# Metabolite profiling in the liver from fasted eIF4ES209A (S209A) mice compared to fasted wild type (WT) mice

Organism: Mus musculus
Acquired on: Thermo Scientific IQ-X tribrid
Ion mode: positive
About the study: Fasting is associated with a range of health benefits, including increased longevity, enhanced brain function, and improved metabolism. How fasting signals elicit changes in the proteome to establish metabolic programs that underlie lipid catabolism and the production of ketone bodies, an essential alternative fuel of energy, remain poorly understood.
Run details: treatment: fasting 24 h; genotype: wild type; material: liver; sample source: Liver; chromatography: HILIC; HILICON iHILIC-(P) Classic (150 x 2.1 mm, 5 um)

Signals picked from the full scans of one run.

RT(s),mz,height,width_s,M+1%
552,567.062,2.1e5,11,-
553,809.011,2.9e5,8,-
555,589.044,3.8e5,9,-
555,103.828,2.3e5,8,-
555,104.387,1.9e5,14,-
555,97.028,1.6e5,6,-
556,148.114,1.6e5,6,-
559,291.130,1.9e5,8,-
561,386.048,3.3e5,11,-
561,155.154,7.5e4,6,-
563,309.166,2.5e5,8,-
563,394.194,1.6e5,8,-
563,291.155,1.0e5,8,-
563,470.144,6.6e4,9,-
564,132.102,3.5e5,12,-
564,749.104,1.0e5,6,-
564,352.106,9.0e4,8,-
564,230.096,6.4e4,17,-
566,258.110,1.5e5,16,-
566,227.223,1.4e5,14,-
566,131.118,9.4e4,11,-
566,559.158,8.0e4,19,25
566,170.092,7.9e4,81,-
566,157.080,7.0e4,19,-
566,424.205,6.9e4,6,-
566,519.179,6.3e4,16,-
566,126.022,6.3e4,6,-
566,575.153,5.5e4,6,-
566,270.064,5.2e4,6,-
566,148.080,4.1e4,16,-
566,319.133,2.7e4,17,-
567,157.097,4.4e4,20,-
569,347.168,4.4e4,6,-
569,261.037,4.3e4,9,-
569,904.127,3.0e4,14,-
569,225.016,2.8e4,8,-
569,940.293,2.8e4,11,-
569,176.038,2.6e4,8,-
569,243.074,2.5e4,8,-
570,122.071,3.5e5,14,6
570,144.048,1.2e5,14,-
570,940.173,7.3e4,8,-
570,349.118,6.1e4,64,-
570,333.169,5.1e4,20,-
570,375.115,4.9e4,8,-
570,205.118,4.3e4,9,-
570,476.200,3.1e4,11,-
570,127.039,2.9e4,8,-
570,304.162,2.9e4,6,-
570,870.606,2.5e4,13,-
572,654.186,3.1e5,9,27
573,277.103,6.6e4,8,-
575,508.003,3.9e5,11,13
575,529.973,1.7e5,9,25
575,311.102,1.3e5,9,-
575,290.099,4.8e4,11,-
575,334.125,4.7e4,9,-
575,108.056,4.2e4,53,-
575,627.950,2.8e4,6,-
575,319.162,2.6e4,9,-
577,148.097,4.3e4,14,-
577,570.999,2.4e4,8,-
578,233.125,1.1e5,8,-
578,428.037,9.6e4,13,-
578,308.081,8.9e4,8,-
578,319.114,6.2e4,8,-
578,782.569,4.1e4,6,-
578,263.088,3.7e4,8,-
578,142.948,3.3e4,16,-
578,189.135,2.7e4,11,-
578,212.080,2.6e4,16,-
580,260.197,1.9e5,9,13
580,98.096,4.5e4,13,-
581,192.050,2.6e5,8,-
581,484.277,2.1e5,11,24
581,940.213,3.4e4,14,-
583,766.065,5.3e4,9,30
583,372.546,3.6e4,10,-
583,681.213,3.6e4,13,-
583,249.072,3.2e4,8,-
585,292.114,9.8e4,8,-
585,262.140,5.7e4,10,-
585,234.088,4.5e4,14,-
585,810.598,4.5e4,20,-
585,82.675,2.7e4,8,-
585,622.035,2.5e4,8,-
586,205.155,1.8e5,9,10
586,273.148,8.4e4,16,-
586,290.146,5.0e4,9,-
586,340.081,4.6e4,9,-
586,681.069,3.7e4,17,-
586,681.356,3.1e4,8,-
586,238.038,2.9e4,6,-
586,258.663,2.6e4,11,-
586,261.037,2.5e4,6,-
586,661.323,2.5e4,8,-
588,655.170,2.1e5,9,29
588,76.076,1.4e5,13,-
588,134.118,7.9e4,13,-
588,680.927,2.5e4,11,-
589,177.039,1.3e5,8,-
589,444.271,7.9e4,17,23
589,940.009,5.3e4,9,-
589,375.054,5.0e4,6,-
589,810.529,4.9e4,23,-
589,676.043,4.7e4,9,-
589,300.192,4.4e4,11,-
589,414.125,4.1e4,6,-
591,370.099,1.1e5,8,-
591,353.072,4.7e4,8,-
591,979.096,3.8e4,16,-
591,409.068,2.9e4,6,-
591,330.073,2.9e4,27,-
591,141.018,2.7e4,8,-
592,667.083,2.8e5,11,22
592,88.112,1.1e5,102,-
592,134.045,1.1e5,8,-
592,291.083,8.9e4,6,-
592,212.105,8.8e4,19,-
592,86.096,6.0e4,81,-
592,940.052,4.8e4,19,-
592,212.111,4.6e4,66,-
592,142.939,4.4e4,6,-
592,144.066,4.0e4,85,-
592,204.087,3.2e4,39,-
592,196.081,2.8e4,72,-
594,444.032,1.0e5,9,-
594,590.090,6.6e4,8,-
594,309.130,5.8e4,30,-
594,209.096,3.7e4,6,-
596,348.071,3.8e5,25,10
596,292.103,3.2e5,6,-
596,227.116,2.0e5,11,-
596,839.476,8.7e4,16,-
596,621.194,7.9e4,11,44
596,709.649,7.5e4,12,61
596,107.052,7.3e4,9,-
596,288.254,6.8e4,44,-
596,353.220,4.7e4,77,-
596,839.332,4.5e4,5,-
596,806.570,4.1e4,31,49
596,185.077,3.6e4,17,-
596,366.212,2.6e4,19,-
597,711.127,2.8e5,9,28
597,621.319,1.3e5,8,-
597,470.144,4.9e4,23,-
597,154.086,3.6e4,49,-
597,186.076,2.8e4,20,-
599,669.079,3.2e5,9,32
599,709.935,3.0e5,11,-
599,709.792,2.3e5,12,-
599,710.222,2.2e5,9,-
599,484.117,1.7e5,9,23
599,248.170,1.5e5,83,-
599,710.365,1.3e5,9,-
599,568.138,1.0e5,8,-
599,153.288,8.2e4,8,-
599,827.755,7.8e4,9,122
599,827.923,7.6e4,11,181
599,903.858,7.6e4,12,-
599,565.139,6.7e4,8,-
599,153.292,6.3e4,8,-
599,621.570,6.2e4,8,-
599,710.508,6.0e4,11,-
599,674.074,5.9e4,9,-
599,350.229,4.0e4,16,-
599,179.049,3.7e4,23,-
599,824.247,3.4e4,9,-
599,531.408,2.9e4,27,-
599,810.632,2.9e4,16,-
599,940.292,2.8e4,8,-
599,676.072,2.7e4,8,-
599,306.076,2.5e4,12,-
600,710.079,2.4e5,11,-
600,263.088,5.6e4,8,-
600,839.261,3.2e4,11,-
600,550.128,3.1e4,8,-
602,194.118,1.2e5,33,-
602,939.892,7.9e4,12,-
602,249.072,5.6e4,8,-
602,292.202,4.8e4,17,-
602,295.150,3.4e4,23,-
602,209.154,3.0e4,28,-
602,131.086,2.7e4,61,-
602,126.091,2.6e4,28,-
602,130.123,2.4e4,60,-
603,556.138,3.1e5,8,22
603,635.141,2.4e5,14,24
603,190.108,2.4e5,61,10
603,408.235,2.1e5,12,16
603,195.615,2.1e5,16,22
603,86.060,1.9e5,56,-
603,397.103,9.1e4,12,-
603,110.071,8.7e4,85,-
603,904.012,6.7e4,6,-
603,189.114,6.7e4,82,-
603,870.532,6.5e4,17,-
603,198.209,5.6e4,56,-
603,758.569,5.4e4,28,-
603,651.114,4.8e4,16,-
603,123.085,4.7e4,72,-
603,312.193,4.6e4,83,-
603,224.151,4.5e4,64,-
603,783.644,4.5e4,9,-
603,228.196,4.1e4,80,-
603,612.128,3.1e4,6,-
603,323.197,2.9e4,61,-
603,130.159,2.7e4,148,-
603,180.102,2.6e4,63,-
603,213.124,2.5e4,80,-
605,101.071,1.4e5,144,-
605,160.097,1.4e5,89,-
605,99.055,1.1e5,241,-
605,212.107,1.1e5,50,-
605,221.150,1.0e5,9,-
605,146.081,1.0e5,251,-
605,102.128,1.0e5,148,-
605,162.076,8.1e4,61,-
605,126.066,5.7e4,153,-
605,758.301,5.3e4,9,-
605,187.108,4.9e4,83,-
605,270.148,3.6e4,44,-
605,167.082,3.3e4,96,-
605,98.060,2.8e4,64,-
605,125.107,2.7e4,117,-
605,105.954,2.6e4,78,-
606,746.098,1.0e5,9,-
606,162.113,9.7e4,81,-
606,870.419,7.2e4,27,-
606,559.159,5.7e4,55,-
606,839.440,5.0e4,27,-
606,224.128,4.6e4,58,-
606,330.204,3.5e4,67,-
606,112.076,2.5e4,229,-
608,775.212,2.9e5,9,33
608,388.111,9.3e4,9,-
608,839.405,5.2e4,19,-
608,248.077,4.6e4,8,-
608,758.238,4.3e4,9,-
608,138.066,4.2e4,80,-
608,271.167,3.5e4,83,-
610,338.031,2.3e5,11,-
610,383.218,1.2e5,28,-
610,257.150,9.5e4,58,-
610,519.179,5.3e4,23,-
610,903.898,5.0e4,14,-
610,283.602,4.4e4,8,-
610,297.160,3.8e4,36,-
610,289.177,3.8e4,80,-
610,810.565,3.1e4,12,-
610,839.654,2.9e4,16,-
611,239.139,2.1e5,58,11
611,194.154,1.4e5,109,15
611,537.100,1.2e5,9,-
611,365.208,1.2e5,38,24
611,400.245,1.1e5,38,30
611,212.086,1.0e5,74,-
611,310.202,1.0e5,61,-
611,147.113,1.0e5,16,-
611,508.004,9.8e4,9,-
611,548.085,7.5e4,8,-
611,313.176,7.1e4,38,-
611,783.713,4.8e4,13,-
611,979.095,4.6e4,6,-
611,673.299,4.5e4,11,68
611,204.123,4.3e4,34,-
611,566.195,4.2e4,6,-
611,370.247,4.2e4,78,-
611,537.601,3.5e4,6,-
611,218.139,3.3e4,63,-
611,242.175,3.3e4,55,-
611,288.193,3.2e4,64,-
611,254.161,2.8e4,13,-
611,166.072,2.8e4,14,-
613,664.786,1.3e5,14,69
613,212.083,1.1e5,74,-
613,256.030,9.7e4,9,-
613,325.213,4.4e4,36,-
613,228.663,4.1e4,6,-
613,145.986,3.8e4,110,-
613,260.186,3.5e4,31,-
613,244.191,2.9e4,56,-
613,810.807,2.7e4,13,-
614,236.998,3.0e4,9,-
614,231.124,2.6e4,129,-
616,939.972,4.6e4,9,-
616,839.333,4.4e4,19,-
617,444.032,2.6e5,9,10
617,281.107,6.8e4,14,-
617,870.717,4.5e4,17,-
617,758.334,4.0e4,9,-
617,405.010,3.6e4,6,-
617,126.103,2.6e4,148,-
617,466.014,2.4e4,6,-
619,184.090,3.8e5,13,8
619,606.085,1.2e5,9,-
619,204.148,6.7e4,13,-
619,203.139,3.4e4,11,-
619,810.461,3.3e4,14,-
619,628.066,3.0e4,8,-
619,158.129,2.7e4,8,-
622,309.166,2.9e5,16,13
622,193.097,2.8e5,17,13
622,388.191,2.7e5,20,20
622,775.213,2.2e5,8,-
622,176.071,9.2e4,17,-
622,192.090,9.2e4,16,-
622,903.934,7.5e4,8,-
622,123.057,3.8e4,61,-
622,246.182,3.6e4,11,-
622,777.213,3.5e4,6,-
622,246.134,3.5e4,25,-
622,797.194,3.2e4,6,-
624,191.082,1.7e5,22,-
624,190.098,1.1e5,25,-
624,173.071,4.5e4,25,-
624,870.383,4.0e4,9,-
625,301.153,2.5e5,11,-
625,368.042,2.4e4,6,-
627,160.083,3.3e4,13,-
628,212.107,7.8e4,30,-
628,708.802,5.5e4,20,-
628,364.204,4.1e4,8,-
628,139.050,3.9e4,247,-
628,810.565,2.9e4,14,-
628,779.610,2.8e4,20,-
630,132.077,3.6e5,6,-
630,306.076,2.6e5,8,-
630,205.155,1.2e5,13,-
630,333.169,9.9e4,33,-
630,328.058,4.8e4,8,-
630,904.052,3.9e4,17,-
630,315.158,3.4e4,44,-
630,123.060,2.6e4,20,-
632,310.188,1.2e5,9,-
632,129.066,8.0e4,158,-
632,185.627,8.0e4,161,-
632,810.529,6.3e4,11,-
632,940.133,5.2e4,35,-
632,708.875,4.8e4,9,-
633,230.140,1.5e5,153,-
633,166.098,6.4e4,156,-
633,330.074,4.5e4,42,-
633,125.090,3.6e4,98,-
633,940.052,3.4e4,14,-
633,445.166,3.3e4,20,-
633,826.769,3.2e4,27,134
633,810.425,2.7e4,11,-
635,95.060,3.8e5,167,-
635,207.124,1.7e5,154,-
635,112.051,1.3e5,221,-
635,125.071,1.3e5,255,-
635,83.060,7.7e4,150,-
635,233.915,5.0e4,83,-
635,123.964,4.5e4,110,-
635,168.066,3.7e4,147,-
635,212.080,2.9e4,19,-
636,118.086,2.5e5,83,-
636,198.124,1.5e5,120,-
636,103.087,1.4e5,13,-
636,121.966,1.2e5,108,-
636,142.948,8.5e4,46,-
636,152.092,6.5e4,35,-
636,405.200,6.0e4,20,-
636,137.046,5.1e4,112,-
636,763.325,5.1e4,35,-
636,709.017,4.3e4,11,-
636,171.161,3.8e4,118,-
636,979.261,3.6e4,16,-
636,322.213,3.0e4,63,-
636,240.108,2.8e4,63,-
636,810.667,2.6e4,8,-
636,174.087,2.6e4,66,-
638,763.248,4.6e4,28,-
639,708.946,5.0e4,27,-
639,117.066,4.8e4,151,-
639,903.973,3.3e4,36,-
639,106.086,3.2e4,243,-
639,82.014,2.5e4,45,-
641,157.170,1.5e5,27,9
641,839.366,5.3e4,6,-
641,826.852,5.1e4,14,-
641,763.170,5.0e4,19,-
641,235.913,4.7e4,82,-
641,763.480,4.7e4,17,-
641,763.403,4.2e4,36,-
641,236.073,4.0e4,65,-
641,332.186,3.4e4,58,-
641,250.988,2.9e4,35,-
641,709.160,2.8e4,37,-
642,317.219,1.1e5,11,13
642,137.076,5.6e4,8,-
642,826.935,4.1e4,35,79
642,901.837,3.3e4,32,-
642,826.685,3.3e4,30,98
646,424.103,3.1e4,10,-
649,130.086,1.9e5,13,-
649,84.081,5.4e4,35,-
649,266.160,4.6e4,14,-
649,141.139,3.3e4,11,-
